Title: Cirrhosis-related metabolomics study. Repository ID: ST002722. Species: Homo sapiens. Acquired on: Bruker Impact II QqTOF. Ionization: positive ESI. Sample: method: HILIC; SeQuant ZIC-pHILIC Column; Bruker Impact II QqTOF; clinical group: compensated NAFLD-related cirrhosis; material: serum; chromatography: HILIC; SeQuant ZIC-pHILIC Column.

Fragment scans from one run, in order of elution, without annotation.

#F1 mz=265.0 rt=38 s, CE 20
99.0   17.81,
224.0   72.12,
242.0   59.23,
251.0   100.00,
252.0   25.02

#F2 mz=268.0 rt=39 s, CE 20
99.0   11.00,
197.0   11.39,
224.0   48.75,
242.0   50.78,
251.0   100.00,
252.0   33.42

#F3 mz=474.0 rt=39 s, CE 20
474.0   100.00

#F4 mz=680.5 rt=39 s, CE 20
607.4   24.82,
663.5   100.00,
664.5   46.09,
665.5   12.36

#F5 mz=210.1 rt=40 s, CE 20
168.1   100.00

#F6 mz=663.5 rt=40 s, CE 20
663.5   100.00

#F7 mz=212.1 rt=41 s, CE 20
89.1   83.64,
212.1   100.00

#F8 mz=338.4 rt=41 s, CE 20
90.1   69.63,
338.4   100.00

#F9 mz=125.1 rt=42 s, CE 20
84.0   76.51,
125.1   100.00

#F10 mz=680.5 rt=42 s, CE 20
607.4   18.69,
608.4   11.11,
663.5   100.00,
664.5   49.73,
665.5   10.14

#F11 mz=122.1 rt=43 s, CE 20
122.1   100.00

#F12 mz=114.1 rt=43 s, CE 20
70.1   76.81,
114.1   100.00

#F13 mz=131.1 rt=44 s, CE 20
86.1   100.00,
89.1   21.83

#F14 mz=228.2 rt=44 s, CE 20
81.1   83.79,
95.1   100.00

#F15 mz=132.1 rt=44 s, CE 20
86.1   100.00,
89.1   32.37

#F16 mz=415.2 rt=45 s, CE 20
119.1   100.00

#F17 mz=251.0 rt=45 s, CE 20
197.0   61.18,
224.0   73.78,
242.0   100.00,
251.0   38.31

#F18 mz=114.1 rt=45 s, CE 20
70.1   100.00,
114.1   90.77

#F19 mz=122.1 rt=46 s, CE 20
122.1   100.00

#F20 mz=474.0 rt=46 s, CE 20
474.0   100.00

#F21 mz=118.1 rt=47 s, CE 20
72.1   100.00

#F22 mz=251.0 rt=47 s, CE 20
197.0   55.37,
224.0   100.00,
242.0   93.21,
251.0   38.01

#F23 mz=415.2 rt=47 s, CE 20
119.1   100.00,
135.1   28.20

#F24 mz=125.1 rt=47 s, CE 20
125.1   100.00

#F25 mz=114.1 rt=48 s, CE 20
70.1   61.08,
114.1   100.00

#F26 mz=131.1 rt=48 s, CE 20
86.1   100.00

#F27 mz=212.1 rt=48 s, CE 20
212.1   100.00

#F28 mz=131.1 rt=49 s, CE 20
86.1   100.00

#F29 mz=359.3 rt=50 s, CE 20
163.1   100.00

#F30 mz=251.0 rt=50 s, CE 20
197.0   42.80,
224.0   100.00,
242.0   76.46,
251.0   62.21

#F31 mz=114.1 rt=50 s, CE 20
70.1   100.00,
114.1   58.35

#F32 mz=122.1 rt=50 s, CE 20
122.1   100.00

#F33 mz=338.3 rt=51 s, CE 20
69.1   48.46,
90.1   49.85,
338.4   100.00

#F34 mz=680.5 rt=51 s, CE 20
607.4   18.35,
663.5   100.00,
664.5   42.94,
665.5   12.33

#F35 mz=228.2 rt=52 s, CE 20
95.1   100.00,
109.1   71.44

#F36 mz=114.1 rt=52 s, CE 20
70.1   89.21,
114.1   100.00

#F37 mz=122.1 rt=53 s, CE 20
122.1   100.00

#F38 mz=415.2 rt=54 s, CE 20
119.1   100.00

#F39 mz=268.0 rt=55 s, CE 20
224.0   53.56,
242.0   56.64,
251.0   100.00,
252.0   26.88

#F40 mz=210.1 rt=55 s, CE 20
168.1   100.00

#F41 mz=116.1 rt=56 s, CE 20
70.1   41.67,
72.1   100.00

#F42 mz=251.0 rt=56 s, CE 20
197.0   44.70,
224.0   100.00,
242.0   61.62,
251.0   56.30

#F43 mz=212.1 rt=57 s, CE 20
212.1   100.00

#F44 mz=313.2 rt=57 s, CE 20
91.1   100.00,
149.0   43.60,
311.2   41.55

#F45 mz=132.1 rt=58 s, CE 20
86.1   100.00,
89.1   25.49

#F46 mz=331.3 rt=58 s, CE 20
91.1   100.00,
149.0   54.35

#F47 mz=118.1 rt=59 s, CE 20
72.1   100.00

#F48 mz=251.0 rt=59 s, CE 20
197.0   52.29,
224.0   100.00,
242.0   70.85,
251.0   47.56

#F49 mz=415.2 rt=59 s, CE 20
119.1   100.00

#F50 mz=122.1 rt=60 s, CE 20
122.1   100.00

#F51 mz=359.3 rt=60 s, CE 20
163.1   100.00

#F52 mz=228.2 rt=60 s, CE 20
81.1   33.13,
95.1   100.00,
109.1   31.57

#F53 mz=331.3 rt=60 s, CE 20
91.1   100.00,
149.0   53.66

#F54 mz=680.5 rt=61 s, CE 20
607.4   28.93,
608.4   13.34,
663.5   100.00,
664.5   54.39,
665.5   13.27

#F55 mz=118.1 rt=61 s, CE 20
72.1   100.00

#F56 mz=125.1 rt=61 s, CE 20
84.0   79.83,
125.1   100.00

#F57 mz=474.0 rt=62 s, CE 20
474.0   100.00

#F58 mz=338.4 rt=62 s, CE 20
338.4   100.00

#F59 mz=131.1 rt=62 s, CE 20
86.1   100.00,
131.1   24.35

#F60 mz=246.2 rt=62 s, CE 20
246.2   100.00

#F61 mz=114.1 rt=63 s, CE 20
70.1   100.00,
114.1   69.43

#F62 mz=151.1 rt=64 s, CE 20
95.1   100.00

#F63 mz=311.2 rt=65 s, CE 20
91.1   100.00,
223.1   34.62,
311.2   70.26

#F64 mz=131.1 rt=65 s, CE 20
86.1   100.00,
89.1   23.54,
131.1   18.58

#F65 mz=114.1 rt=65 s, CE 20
70.1   98.05,
114.1   100.00

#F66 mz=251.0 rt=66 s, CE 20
197.0   55.66,
224.0   100.00,
242.0   71.97,
251.0   40.33

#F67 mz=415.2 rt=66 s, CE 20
119.1   100.00

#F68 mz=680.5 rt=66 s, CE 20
607.4   27.20,
663.5   100.00,
664.5   56.10,
665.5   14.37

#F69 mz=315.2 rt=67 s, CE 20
91.1   100.00,
149.0   19.87,
315.2   35.72

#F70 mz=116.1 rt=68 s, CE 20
70.1   57.86,
72.1   100.00

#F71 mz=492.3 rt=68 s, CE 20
363.2   86.57,
419.2   69.68,
475.3   100.00,
476.3   36.01

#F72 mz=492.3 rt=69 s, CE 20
307.1   9.35,
363.2   52.98,
364.2   16.37,
419.2   47.46,
420.2   16.16,
475.3   100.00,
476.3   26.51,
477.3   5.27

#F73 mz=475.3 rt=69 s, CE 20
307.1   53.32,
363.2   100.00,
419.2   52.88,
475.3   70.70

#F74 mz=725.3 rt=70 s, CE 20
363.2   28.22,
419.2   59.47,
475.3   100.00,
476.3   29.76

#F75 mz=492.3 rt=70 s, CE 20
307.1   9.06,
363.2   69.58,
364.2   17.05,
419.2   51.81,
420.2   13.06,
475.3   100.00,
476.3   32.25,
477.3   6.16,
492.3   3.59

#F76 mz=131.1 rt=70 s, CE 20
86.1   100.00

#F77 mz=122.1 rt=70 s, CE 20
122.1   100.00

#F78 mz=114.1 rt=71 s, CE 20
70.1   50.49,
114.1   100.00

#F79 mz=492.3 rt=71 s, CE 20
307.1   6.96,
363.2   70.12,
364.2   15.20,
419.2   53.22,
420.2   12.66,
421.2   2.16,
475.3   100.00,
476.3   30.86,
477.3   5.17,
492.3   3.13

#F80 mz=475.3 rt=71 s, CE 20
307.1   46.51,
363.2   100.00,
364.2   25.44,
419.2   58.89,
420.2   21.62,
475.3   72.22

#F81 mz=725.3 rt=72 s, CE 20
363.2   17.83,
419.2   66.46,
420.2   17.61,
475.3   100.00,
476.3   33.25

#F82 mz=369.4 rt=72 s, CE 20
369.4   100.00

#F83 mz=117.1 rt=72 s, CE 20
70.1   22.09,
72.1   100.00

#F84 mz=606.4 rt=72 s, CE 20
132.1   100.00

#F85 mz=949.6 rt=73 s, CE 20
419.2   17.83,
420.2   6.52,
474.0   5.77,
475.3   100.00,
476.3   34.86,
477.3   6.38,
949.6   35.38

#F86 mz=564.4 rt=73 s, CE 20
90.1   97.71,
419.2   58.54,
475.3   96.39,
564.4   100.00

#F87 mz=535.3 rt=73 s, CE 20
363.2   50.44,
419.2   57.52,
475.3   100.00,
476.3   31.37

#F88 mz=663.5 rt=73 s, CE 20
607.4   67.58,
663.5   100.00

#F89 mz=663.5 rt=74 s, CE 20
551.3   41.38,
607.4   80.62,
663.5   100.00

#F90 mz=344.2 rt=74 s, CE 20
161.1   100.00

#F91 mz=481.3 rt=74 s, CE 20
463.3   100.00

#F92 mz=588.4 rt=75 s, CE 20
114.1   100.00,
116.1   16.16

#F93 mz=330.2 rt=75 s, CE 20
91.1   100.00

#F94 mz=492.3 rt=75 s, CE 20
307.1   7.93,
363.2   74.51,
364.2   16.98,
365.2   2.53,
419.2   59.18,
420.2   15.71,
475.3   100.00,
476.3   27.88,
477.3   5.25,
492.3   3.44

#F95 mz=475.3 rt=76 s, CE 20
307.1   38.06,
363.2   100.00,
364.2   30.76,
391.2   17.54,
419.2   75.88,
420.2   18.05,
461.3   18.60,
475.3   77.54

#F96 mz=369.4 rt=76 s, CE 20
95.1   22.95,
107.1   39.75,
109.1   26.56,
147.1   33.28,
369.4   100.00

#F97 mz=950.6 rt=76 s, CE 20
419.2   16.20,
475.3   100.00,
476.3   30.37,
950.6   22.22

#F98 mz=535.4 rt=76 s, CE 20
419.2   64.65,
475.3   100.00

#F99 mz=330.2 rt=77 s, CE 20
91.1   100.00,
149.0   53.42

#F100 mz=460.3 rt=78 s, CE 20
89.1   68.07,
363.3   100.00

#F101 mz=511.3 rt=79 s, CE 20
351.2   100.00,
493.3   37.62,
511.3   92.09

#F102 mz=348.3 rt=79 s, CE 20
331.3   100.00

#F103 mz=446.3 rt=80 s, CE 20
331.3   100.00,
332.3   38.01

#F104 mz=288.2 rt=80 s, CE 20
253.2   100.00,
271.2   71.63

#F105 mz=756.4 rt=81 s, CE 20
271.2   23.73,
273.2   25.68,
288.2   100.00,
290.3   62.55,
308.3   18.57,
388.2   58.54

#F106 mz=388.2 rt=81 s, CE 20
255.2   100.00

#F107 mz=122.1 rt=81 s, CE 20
122.1   100.00

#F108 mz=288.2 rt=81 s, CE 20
253.2   100.00,
271.2   56.84

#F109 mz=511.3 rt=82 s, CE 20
351.2   66.21,
493.3   43.68,
511.3   100.00

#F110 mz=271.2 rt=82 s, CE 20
253.2   100.00

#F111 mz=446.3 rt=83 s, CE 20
331.3   100.00

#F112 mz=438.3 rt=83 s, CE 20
71.1   16.59,
95.1   18.21,
155.0   100.00,
265.3   12.74,
267.3   11.37,
419.3   34.81,
421.3   86.28,
422.3   21.91

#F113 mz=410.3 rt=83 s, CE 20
71.1   14.22,
155.0   83.98,
239.2   12.13,
393.2   100.00,
394.2   17.10

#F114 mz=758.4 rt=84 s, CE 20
271.2   20.17,
273.2   28.78,
274.2   15.73,
288.2   63.87,
290.3   100.00,
291.3   23.40,
308.3   32.50,
388.2   95.56,
389.2   33.67

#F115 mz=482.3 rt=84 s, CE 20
155.0   100.00

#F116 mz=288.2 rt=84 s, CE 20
253.2   86.04,
271.2   100.00

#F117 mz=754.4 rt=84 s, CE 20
271.2   44.24,
273.2   34.28,
288.2   100.00,
289.2   20.72,
290.3   68.51,
291.3   16.10,
308.3   17.98,
388.2   86.47,
389.2   15.10

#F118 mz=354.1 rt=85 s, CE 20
274.2   88.33,
354.1   100.00
